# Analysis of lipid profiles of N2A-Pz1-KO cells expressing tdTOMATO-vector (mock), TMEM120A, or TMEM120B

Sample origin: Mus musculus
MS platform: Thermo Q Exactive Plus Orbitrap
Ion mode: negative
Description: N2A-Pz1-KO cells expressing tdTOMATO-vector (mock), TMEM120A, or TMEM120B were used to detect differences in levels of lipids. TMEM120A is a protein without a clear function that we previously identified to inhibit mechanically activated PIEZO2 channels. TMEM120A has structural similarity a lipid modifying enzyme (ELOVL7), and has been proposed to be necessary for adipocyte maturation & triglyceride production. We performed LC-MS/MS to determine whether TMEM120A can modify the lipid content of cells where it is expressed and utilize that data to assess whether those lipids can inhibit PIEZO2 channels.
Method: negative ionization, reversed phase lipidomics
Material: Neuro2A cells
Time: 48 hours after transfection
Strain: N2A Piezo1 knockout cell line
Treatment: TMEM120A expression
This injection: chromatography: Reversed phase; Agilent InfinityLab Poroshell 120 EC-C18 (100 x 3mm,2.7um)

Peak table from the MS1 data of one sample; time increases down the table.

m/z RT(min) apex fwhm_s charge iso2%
821.319 14.43 6.8e4 11 3 -
704.512 14.43 6.7e4 9 - -
797.645 14.43 5.7e4 4 - -
708.581 14.43 5.3e4 9 - -
631.544 14.43 5.1e4 7 - -
639.520 14.43 1.6e5 17 1 -
257.240 14.43 1.1e5 14 - -
941.670 14.43 5.7e4 6 - -
743.597 14.43 5.7e4 13 - -
887.568 14.43 5.4e4 9 - -
956.661 14.44 3.5e5 13 - -
628.544 14.44 3.4e5 10 - -
934.713 14.44 2.0e5 12 - -
933.708 14.44 1.2e5 15 - -
431.337 14.44 9.0e4 52 - -
838.598 14.44 9.0e4 14 - -
747.576 14.44 7.3e4 11 - -
653.492 14.44 6.4e4 7 - -
594.546 14.44 5.7e4 4 - -
501.413 14.45 8.0e4 11 - -
749.596 14.45 6.6e4 10 - -
459.402 14.45 6.2e4 6 - -
709.563 14.45 6.2e4 10 - -
920.677 14.45 6.1e4 7 - -
389.289 14.45 6.1e4 39 - -
286.000 14.45 5.1e4 26 - -
630.541 14.46 9.6e4 10 - -
478.396 14.46 7.3e4 9 - -
456.411 14.46 6.6e4 9 - -
592.566 14.46 4.9e4 6 - -
758.599 14.47 2.7e5 12 1 -
924.672 14.47 1.1e5 15 - -
431.366 14.47 6.6e4 8 - -
721.544 14.47 5.0e4 9 - -
812.581 14.48 3.1e5 16 - -
656.567 14.48 2.2e5 11 1 -
629.547 14.48 1.3e5 9 - -
745.595 14.48 1.2e5 13 - -
908.677 14.48 8.7e4 13 - -
654.594 14.49 2.7e5 10 - -
457.407 14.49 2.3e5 9 1 -
957.665 14.49 2.2e5 13 - -
477.392 14.49 2.0e5 12 - -
850.614 14.49 1.7e5 12 1 -
689.586 14.49 1.6e5 10 - -
1032.760 14.49 1.4e5 11 1 -
670.531 14.49 1.1e5 10 - -
1129.593 14.49 9.9e4 11 - -
463.452 14.49 7.9e4 21 - -
880.609 14.49 7.7e4 26 - -
583.567 14.49 7.6e4 11 - -
690.554 14.49 7.6e4 10 - -
788.977 14.49 5.4e4 12 - -
953.698 14.49 2.2e5 15 - -
455.410 14.49 8.4e4 9 - -
925.676 14.49 7.3e4 13 - -
517.426 14.49 6.2e4 8 - -
830.593 14.49 5.3e4 8 - -
594.963 14.49 4.8e4 4 - -
503.408 14.49 4.7e4 9 - -
860.697 14.50 2.9e5 13 1 -
744.591 14.50 2.7e5 10 - -
603.476 14.50 2.6e5 10 - -
689.537 14.50 2.0e5 15 1 -
936.672 14.50 1.9e5 15 1 -
877.632 14.50 1.9e5 12 - -
665.536 14.50 1.5e5 16 1 -
856.692 14.50 1.1e5 12 - -
962.690 14.50 8.9e4 13 - -
885.681 14.50 7.8e4 13 - -
854.593 14.50 7.5e4 12 - -
663.533 14.50 7.3e4 9 - -
785.609 14.50 6.9e4 12 - -
509.457 14.50 6.0e4 21 - -
754.659 14.50 4.9e4 8 - -
885.552 14.50 4.9e4 7 - -
674.503 14.51 1.5e5 9 - -
239.060 14.51 9.5e4 56 - -
496.437 14.51 8.8e4 8 - -
1011.766 14.51 8.1e4 11 - -
958.667 14.51 6.3e4 11 - -
366.271 14.51 6.0e4 7 - -
582.546 14.51 5.7e4 4 - -
700.583 14.51 5.6e4 4 - -
951.694 14.51 5.2e4 8 - -
1130.597 14.51 4.9e4 10 - -
728.577 14.52 2.1e5 16 1 -
747.724 14.52 8.3e4 10 - -
636.593 14.52 7.3e4 10 - -
715.605 14.52 6.3e4 11 - -
839.602 14.52 5.3e4 8 - -
664.588 14.52 5.1e4 6 - -
823.607 14.53 1.5e5 10 - -
740.620 14.53 1.0e5 10 - -
632.492 14.53 8.6e4 11 - -
790.598 14.53 4.7e4 3 - -
492.486 14.54 2.3e5 12 - -
477.467 14.54 2.2e5 16 - -
884.678 14.54 1.3e5 15 - -
604.479 14.54 1.2e5 9 - -
737.594 14.54 1.0e5 19 - -
909.681 14.54 6.9e4 8 - -
963.693 14.54 6.5e4 9 - -
764.547 14.54 4.9e4 8 - -
675.497 14.54 4.8e4 3 - -
982.676 14.55 1.6e5 13 1 -
1034.766 14.55 7.9e4 11 - -
690.605 14.55 7.0e4 17 - -
852.637 14.55 5.5e4 11 - -
724.530 14.55 5.2e4 4 - -
782.610 14.55 3.1e5 11 1 22
875.086 14.55 6.1e4 7 - -
741.624 14.55 6.0e4 5 - -
1012.770 14.55 5.7e4 9 - -
770.609 14.55 5.5e4 9 - -
271.228 14.55 4.8e4 5 - -
926.688 14.56 2.9e5 13 1 -
822.603 14.56 2.6e5 11 - -
654.559 14.56 2.1e5 9 - -
700.518 14.56 1.8e5 9 - -
657.515 14.56 1.4e5 11 - -
696.548 14.56 1.4e5 10 - -
447.421 14.56 1.0e5 11 - -
724.647 14.56 8.1e4 13 - -
478.471 14.56 8.0e4 12 - -
1037.781 14.56 6.5e4 8 - -
267.144 14.56 6.0e4 9 - -
748.730 14.56 6.0e4 10 - -
707.595 14.57 4.1e5 11 1 14
799.607 14.57 3.8e5 12 1 -
715.553 14.57 3.4e5 10 1 -
766.638 14.57 1.2e5 9 - -
963.788 14.57 9.0e4 11 - -
876.629 14.57 8.0e4 15 - -
857.696 14.57 4.9e4 7 - -
680.577 14.58 2.4e5 10 - -
227.054 14.58 1.5e5 35 - -
916.665 14.58 1.5e5 12 - -
465.307 14.58 1.1e5 90 - -
683.586 14.58 7.2e4 10 - -
837.672 14.58 7.1e4 12 - -
811.622 14.58 6.7e4 15 - -
881.612 14.58 4.8e4 3 - -
889.676 14.59 1.1e5 16 - -
874.082 14.59 1.0e5 10 - -
903.647 14.59 7.6e4 14 - -
594.963 14.59 4.9e4 7 - -
666.604 14.60 3.2e5 13 1 -
787.611 14.60 1.5e5 10 - -
962.785 14.60 1.4e5 11 - -
726.533 14.60 7.7e4 11 - -
699.522 14.60 5.5e4 10 - -
318.904 14.60 5.1e4 6 - -
656.510 14.61 4.0e5 12 - -
699.579 14.61 1.1e5 28 - -
917.668 14.61 8.4e4 11 - -
950.690 14.61 7.6e4 18 - -
309.280 14.61 5.6e4 21 - -
727.553 14.62 4.1e5 11 - -
706.528 14.62 2.6e5 11 1 -
837.638 14.62 1.3e5 13 1 -
656.545 14.62 1.2e5 10 - -
288.994 14.62 9.9e4 333 - -
885.709 14.62 8.1e4 14 - -
799.661 14.62 7.0e4 6 - -
569.526 14.62 6.7e4 8 - -
270.252 14.62 6.6e4 9 - -
658.507 14.62 6.6e4 7 - -
788.977 14.62 6.4e4 19 - -
269.088 14.62 5.3e4 4 - -
651.604 14.62 3.8e5 11 - -
848.621 14.62 2.2e5 12 1 -
888.672 14.62 1.6e5 13 - -
641.536 14.62 1.5e5 10 - -
863.653 14.62 1.1e5 14 - -
486.898 14.62 9.5e4 346 - -
896.678 14.62 8.9e4 13 1 -
810.617 14.62 6.5e4 18 - -
846.662 14.63 3.0e5 20 1 -
942.682 14.63 2.0e5 13 1 -
765.570 14.63 2.0e5 10 - -
922.693 14.63 1.4e5 12 1 -
874.585 14.63 1.2e5 10 - -
653.610 14.63 5.7e4 6 - -
505.498 14.63 5.3e4 9 - -
651.912 14.63 5.0e4 12 - -
764.614 14.63 4.7e4 2 - -
655.507 14.64 3.5e5 12 - -
723.559 14.64 2.9e5 10 1 -
567.555 14.64 2.8e5 10 1 -
741.568 14.64 2.7e5 11 1 -
345.282 14.64 1.5e5 47 - -
657.503 14.64 8.7e4 12 - -
767.641 14.64 7.2e4 11 - -
768.675 14.64 7.0e4 12 - -
647.466 14.64 5.7e4 8 - -
315.254 14.64 5.6e4 10 - -
750.535 14.64 5.3e4 3 - -
692.556 14.64 5.2e4 11 - -
693.624 14.65 2.4e5 15 - -
